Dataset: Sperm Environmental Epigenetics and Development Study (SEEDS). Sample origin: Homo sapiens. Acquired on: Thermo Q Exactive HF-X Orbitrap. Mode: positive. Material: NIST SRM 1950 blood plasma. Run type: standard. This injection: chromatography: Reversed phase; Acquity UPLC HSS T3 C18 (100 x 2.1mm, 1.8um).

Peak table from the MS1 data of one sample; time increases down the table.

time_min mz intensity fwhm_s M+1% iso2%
0.06 90.0915 4.0e6 32 - -
0.06 139.9768 1.1e6 30 - -
0.06 86.0601 5.9e5 32 - -
0.06 88.0394 5.3e5 32 - -
0.06 100.0758 4.5e5 32 - -
0.06 115.0755 4.3e5 30 - -
0.06 98.0602 3.3e5 30 - -
0.06 113.1075 3.0e5 30 - -
0.08 102.1279 4.2e5 32 - -
0.08 119.0341 3.6e5 32 - -
0.11 172.9926 4.0e6 9 - -
0.11 87.0442 6.7e5 32 - -
0.11 103.0755 6.4e5 32 - -
0.11 100.0394 5.7e5 32 - -
0.11 178.9567 3.1e5 30 - -
0.11 106.9427 2.1e5 27 - -
0.13 153.9561 2.8e6 32 - -
0.13 90.0551 8.3e5 32 - -
0.16 99.0034 3.7e5 27 - -
0.19 87.0805 4.3e6 32 - -
0.19 172.9926 4.0e6 15 - -
0.19 85.0285 1.4e6 32 - -
0.19 158.9769 9.4e5 32 - -
0.19 97.0649 4.0e5 32 - -
0.21 84.0445 2.5e6 32 5 -
0.21 127.0392 1.5e6 22 - -
0.21 102.0551 1.1e6 32 - -
0.21 103.0391 9.8e5 32 - -
0.21 100.1122 7.7e5 32 - -
0.21 174.9894 4.0e5 30 - -
0.21 191.0003 1.1e5 14 - -
0.24 146.9946 2.8e5 23 - -
0.26 91.0391 9.1e6 23 - -
0.26 122.9741 1.6e6 30 - -
0.26 102.0915 1.5e6 32 - -
0.26 118.1251 1.2e5 6 - -
0.29 81.0700 1.7e6 32 - -
0.29 99.0442 8.6e5 32 - -
0.29 126.0551 8.0e5 25 - -
0.29 104.0707 7.7e5 32 - -
0.29 113.0234 4.9e5 24 - -
0.31 174.0290 1.4e5 17 - -
0.31 165.9810 1.2e5 9 - -
0.31 112.0871 1.0e5 18 - -
0.34 119.0898 2.2e5 30 - -
0.34 120.9787 2.2e5 29 - -
0.34 217.9878 1.4e5 12 - -
0.34 159.0653 1.3e5 21 - -
0.34 234.9518 1.2e5 20 - -
0.36 297.0825 5.9e6 33 - -
0.36 101.0962 3.1e6 32 - -
0.36 191.9722 2.3e6 30 - -
0.36 227.9384 2.3e6 30 - -
0.36 187.0082 1.8e6 30 - -
0.36 178.9639 1.6e6 30 - -
0.36 89.0598 9.5e5 32 - -
0.36 101.0598 5.3e5 32 - -
0.36 205.9878 4.5e5 30 - -
0.36 150.9650 3.0e5 11 - -
0.36 118.0687 1.9e5 30 - -
0.36 148.0970 1.4e5 13 - -
0.36 231.9698 1.2e5 15 - -
0.36 163.9727 1.1e5 6 - -
0.39 97.0285 4.2e5 32 - -
0.39 102.9682 3.0e5 30 - -
0.39 186.0763 2.0e5 30 - -
0.39 131.1069 1.1e5 14 - -
0.39 481.8906 1.1e5 14 - -
0.39 177.9880 9.8e4 9 - -
0.41 110.0602 2.7e5 30 - -
0.44 90.9478 7.1e6 10 - -
0.44 172.9926 3.7e6 6 - -
0.44 83.0217 3.6e6 36 - -
0.44 164.9483 3.5e6 30 - -
0.44 164.9846 2.9e6 30 - -
0.44 86.0965 1.7e6 32 - -
0.44 90.9767 1.6e6 32 - -
0.44 134.9580 1.1e6 30 - -
0.44 148.9739 9.1e5 29 - -
0.44 141.0140 7.3e5 29 - -
0.44 117.0912 3.7e5 32 - -
0.44 283.0305 3.1e5 32 - -
0.44 271.2631 1.2e5 12 - -
0.46 91.0391 9.4e6 9 - -
0.46 105.0034 8.6e6 4 - -
0.46 134.1177 6.9e6 9 - -
0.46 86.9927 1.9e6 4 - -
0.46 88.0758 6.6e5 32 - -
0.46 108.0446 1.5e5 13 - -
0.49 130.9654 9.7e6 6 - -
0.49 161.0123 8.4e6 6 - -
0.49 138.9538 3.0e6 30 - -
0.49 106.9633 2.8e6 6 - -
0.49 162.9915 2.8e6 6 - -
0.49 152.9694 2.6e6 22 - -
0.49 88.9904 2.2e6 4 - -
0.49 166.9866 2.2e6 6 - -
0.49 124.9740 2.1e6 6 - -
0.49 89.9626 1.4e6 6 - -
0.49 88.9526 1.4e6 6 - -
